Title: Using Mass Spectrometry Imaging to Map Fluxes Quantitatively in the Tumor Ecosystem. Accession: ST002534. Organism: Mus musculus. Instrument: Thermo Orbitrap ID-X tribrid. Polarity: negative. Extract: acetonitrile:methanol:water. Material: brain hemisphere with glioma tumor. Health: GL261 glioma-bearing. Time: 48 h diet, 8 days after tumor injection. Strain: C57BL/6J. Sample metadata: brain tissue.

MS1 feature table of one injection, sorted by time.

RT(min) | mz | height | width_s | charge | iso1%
3.33 | 528.356 | 2.0e3 | 24 | - | -
3.33 | 178.844 | 1.7e3 | 7 | - | -
3.33 | 501.667 | 1.5e3 | 6 | - | -
3.36 | 140.919 | 1.3e4 | 7 | - | -
3.36 | 157.123 | 8.5e3 | 11 | - | -
3.36 | 90.028 | 6.4e3 | 11 | - | -
3.36 | 147.030 | 5.8e3 | 13 | - | -
3.36 | 169.850 | 4.9e3 | 15 | - | -
3.36 | 167.852 | 4.2e3 | 13 | - | -
3.36 | 99.020 | 3.1e3 | 88 | - | -
3.36 | 300.040 | 2.7e3 | 17 | - | -
3.36 | 134.023 | 2.2e3 | 17 | - | -
3.36 | 180.842 | 2.0e3 | 11 | - | -
3.36 | 222.765 | 1.9e3 | 11 | - | -
3.36 | 116.934 | 1.9e3 | 7 | - | -
3.36 | 145.062 | 1.4e3 | 9 | - | -
3.39 | 142.917 | 1.5e4 | 7 | - | -
3.39 | 157.013 | 1.4e4 | 15 | - | -
3.39 | 102.020 | 4.8e3 | 11 | - | -
3.39 | 87.045 | 2.8e3 | 7 | - | -
3.39 | 163.061 | 2.5e3 | 19 | - | -
3.39 | 308.997 | 1.4e3 | 13 | - | -
3.42 | 270.946 | 1.9e4 | 13 | - | -
3.42 | 272.944 | 1.8e4 | 15 | 1 | 8
3.42 | 252.884 | 1.1e4 | 11 | - | -
3.42 | 254.882 | 9.8e3 | 11 | - | -
3.42 | 111.009 | 7.3e3 | 7 | - | -
3.42 | 330.862 | 4.0e3 | 11 | - | -
3.42 | 332.859 | 3.4e3 | 15 | - | -
3.42 | 102.056 | 3.4e3 | 9 | - | -
3.42 | 185.021 | 3.2e3 | 11 | - | -
3.42 | 252.936 | 2.9e3 | 13 | - | -
3.42 | 254.934 | 2.6e3 | 15 | - | -
3.42 | 396.865 | 2.4e3 | 11 | - | -
3.42 | 192.034 | 2.3e3 | 15 | - | -
3.42 | 315.023 | 2.3e3 | 35 | - | -
3.42 | 127.051 | 1.5e3 | 13 | - | -
3.42 | 253.884 | 1.4e3 | 11 | - | -
3.42 | 179.056 | 1.4e3 | 41 | - | -
3.45 | 193.072 | 1.4e4 | 8 | 1 | 12
3.45 | 455.322 | 8.0e3 | 56 | - | -
3.45 | 344.035 | 3.3e3 | 32 | 2 | 43
3.45 | 144.975 | 2.7e3 | 13 | - | -
3.45 | 723.691 | 2.1e3 | 36 | - | -
3.45 | 253.093 | 1.6e3 | 15 | - | -
3.45 | 525.666 | 1.4e3 | 22 | - | -
3.49 | 254.698 | 5.5e3 | 47 | - | -
3.49 | 135.066 | 3.0e3 | 13 | - | -
3.49 | 439.326 | 1.4e3 | 37 | - | -
3.52 | 93.001 | 2.6e4 | 43 | 1 | 3
3.52 | 722.355 | 6.7e3 | 34 | 3 | 80
3.52 | 96.976 | 4.7e3 | 41 | - | -
3.52 | 93.001 | 4.4e3 | 45 | - | -
3.52 | 708.678 | 3.6e3 | 15 | - | -
3.52 | 130.087 | 3.2e3 | 37 | - | -
3.52 | 514.675 | 2.0e3 | 17 | 2 | 54
3.52 | 203.067 | 2.0e3 | 7 | - | -
3.52 | 219.051 | 1.9e3 | 24 | - | -
3.52 | 93.973 | 1.7e3 | 22 | - | -
3.52 | 515.680 | 1.6e3 | 32 | 2 | 65
3.52 | 145.062 | 1.5e3 | 9 | - | -
3.52 | 239.077 | 1.4e3 | 19 | - | -
3.55 | 78.959 | 1.9e4 | 15 | - | -
3.55 | 185.022 | 1.5e4 | 13 | - | -
3.55 | 87.009 | 7.9e3 | 50 | - | -
3.55 | 722.347 | 5.9e3 | 19 | - | -
3.55 | 90.028 | 5.6e3 | 9 | - | -
3.55 | 100.986 | 4.4e3 | 11 | - | -
3.55 | 87.004 | 3.0e3 | 13 | - | -
3.55 | 91.040 | 2.6e3 | 34 | - | -
3.55 | 129.056 | 2.4e3 | 15 | - | -
3.55 | 732.034 | 2.1e3 | 7 | 3 | 72
3.55 | 118.927 | 1.7e3 | 34 | - | -
3.55 | 173.057 | 1.6e3 | 17 | - | -
3.58 | 116.934 | 2.8e3 | 24 | - | -
3.61 | 75.962 | 1.9e4 | 84 | - | -
3.61 | 145.014 | 7.1e3 | 17 | - | -
3.61 | 147.045 | 6.3e3 | 9 | - | -
3.61 | 123.902 | 5.0e3 | 19 | - | -
3.61 | 169.098 | 4.1e3 | 26 | - | -
3.61 | 174.955 | 3.6e3 | 22 | - | -
3.61 | 149.045 | 3.6e3 | 11 | - | -
3.64 | 112.052 | 2.3e4 | 21 | - | -
3.64 | 101.024 | 2.1e4 | 148 | 1 | 5
3.64 | 111.009 | 1.1e4 | 13 | - | -
3.64 | 173.009 | 8.4e3 | 19 | - | -
3.64 | 117.929 | 5.3e3 | 13 | - | -
3.64 | 187.042 | 4.6e3 | 7 | - | -
3.64 | 723.023 | 4.2e3 | 24 | - | -
3.64 | 132.929 | 4.2e3 | 17 | - | -
3.64 | 83.014 | 2.6e3 | 39 | - | -
3.64 | 74.025 | 2.5e3 | 50 | - | -
3.64 | 508.224 | 2.1e3 | 15 | - | -
3.64 | 79.957 | 1.7e3 | 15 | - | -
3.64 | 114.020 | 1.5e3 | 60 | - | -
3.67 | 126.905 | 2.4e4 | 105 | - | -
3.67 | 235.954 | 2.1e4 | 24 | - | -
3.67 | 191.020 | 2.1e4 | 41 | - | -
3.67 | 164.069 | 1.8e4 | 13 | - | -
3.67 | 410.291 | 9.7e3 | 24 | 1 | 28
